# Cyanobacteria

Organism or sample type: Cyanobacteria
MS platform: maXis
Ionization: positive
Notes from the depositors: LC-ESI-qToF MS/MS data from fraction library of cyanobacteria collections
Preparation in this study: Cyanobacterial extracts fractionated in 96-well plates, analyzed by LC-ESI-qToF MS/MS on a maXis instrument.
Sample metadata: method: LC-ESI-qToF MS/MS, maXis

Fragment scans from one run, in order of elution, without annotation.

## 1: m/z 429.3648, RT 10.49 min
107.083 6
111.113 4
123.115 5
133.102 5
141.088 4
158.964 17
159.112 5
165.162 5
172.091 6
174.129 6
199.136 5
201.169 11
211.157 5
226.950 44
229.162 4
247.246 4
249.174 6
253.193 5
271.220 5
292.921 5
298.224 5
309.272 5
311.260 5
312.308 5
313.267 5
318.291 5
327.281 7
331.295 4
333.351 5
353.330 5
395.374 5
411.357 10
427.284 8
427.303 9
427.493 7
429.371 100

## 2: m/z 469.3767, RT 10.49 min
105.079 12
130.987 14
132.990 20
179.173 13
226.958 14
256.061 14
268.017 13
305.166 12
313.170 15
314.203 20
335.396 19
337.872 12
353.798 14
423.334 18
423.727 18
428.811 12
428.942 15
429.297 14
466.320 20
466.449 15
466.535 88
466.819 15
467.301 27
467.351 77
467.447 9
467.540 100

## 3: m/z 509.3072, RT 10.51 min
158.959 51
257.304 40
265.759 92
284.291 48
285.352 39
288.816 54
301.204 39
315.806 41
332.079 51
339.112 40
352.783 54
410.337 76
414.777 42
428.315 41
434.354 44
441.175 39
441.330 64
443.905 44
463.375 39
467.353 69
468.356 46
472.191 41
472.988 40
493.578 48
500.736 46
507.248 48
507.370 43
507.427 100

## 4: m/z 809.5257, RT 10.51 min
146.116 31
158.963 27
201.038 44
226.948 52
270.980 28
301.090 36
302.094 33
305.241 27
315.108 28
317.204 27
331.191 24
333.172 26
362.928 26
373.109 75
385.187 40
395.269 29
453.216 32
475.324 31
495.287 24
497.310 42
498.306 49
569.329 78
583.351 37
589.312 26
597.350 32
611.374 25
680.428 43
721.444 98
722.461 100
743.553 24
789.528 24
791.521 34
793.528 27
805.757 26
806.543 30
807.648 29

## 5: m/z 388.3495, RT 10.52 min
52.992 4
91.050 6
105.070 13
106.071 7
122.093 5
122.112 4
149.019 4
184.884 5
191.145 4
219.866 4
251.113 6
252.871 5
267.235 5
302.221 5
311.312 5
320.863 5
359.964 4
373.340 4
388.355 100

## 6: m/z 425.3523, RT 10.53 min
119.087 84
146.113 88
175.109 77
199.169 75
203.022 61
208.110 68
287.124 68
288.924 65
342.209 79
343.193 68
346.972 86
359.231 63
373.271 100
389.125 88
393.393 68
397.236 61
405.317 86
408.423 74
422.338 65
423.357 67
423.476 75

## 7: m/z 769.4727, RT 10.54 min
158.962 11
184.208 4
226.949 23
237.153 5
307.230 4
313.266 10
335.267 4
362.921 11
363.920 7
410.365 4
412.295 4
430.273 4
430.913 8
437.703 4
442.342 5
469.276 4
474.380 6
491.256 9
498.896 22
519.286 8
520.290 5
566.886 10
634.878 12
635.852 5
640.476 5
666.500 5
687.507 4
727.493 4
734.583 7
735.600 12
750.593 20
765.497 8
766.488 8
767.425 4
767.514 9
769.482 100

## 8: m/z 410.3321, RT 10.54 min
137.127 5
147.118 5
150.095 4
196.919 6
208.949 4
222.907 5
247.029 4
253.109 5
258.224 5
298.887 4
301.183 6
324.161 7
353.153 4
371.154 3
395.369 4
407.443 5
410.337 100

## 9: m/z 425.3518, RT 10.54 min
211.152 6
228.238 8
278.159 5
338.200 5
344.115 5
360.190 5
385.177 5
407.270 5
411.366 6
422.215 6
423.217 5
423.320 5
425.358 100

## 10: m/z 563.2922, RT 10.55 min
93.067 2
158.962 2
226.951 2
294.943 2
362.924 2
391.760 2
419.220 3
421.254 2
430.910 4
433.201 4
433.234 3
434.239 5
435.250 11
436.259 4
437.254 2
447.216 7
448.216 3
448.271 3
461.229 8
462.235 3
463.242 2
475.253 2
490.262 2
492.022 2
506.232 2
507.269 4
508.282 4
517.248 4
534.261 4
535.280 7
535.300 8
536.275 4
536.305 6
561.288 2
561.402 2
563.299 100

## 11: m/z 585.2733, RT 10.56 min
133.100 61
164.066 46
178.031 56
201.126 57
207.100 45
218.195 55
242.133 57
243.150 76
255.163 48
275.166 62
275.203 56
285.241 50
289.178 48
297.186 48
308.897 56
311.182 55
311.928 54
331.231 78
343.163 55
347.279 46
362.930 62
403.292 71
424.402 65
430.909 52
446.824 63
447.346 52
473.346 72
518.451 62
533.243 61
548.332 57
549.344 55
554.891 51
555.364 65
583.321 46
583.387 100
583.758 54

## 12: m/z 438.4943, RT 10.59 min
101.006 62
139.125 64
160.983 48
226.949 61
242.282 57
340.349 46
371.165 42
401.931 63
435.338 42
436.359 30
436.402 52
436.483 100
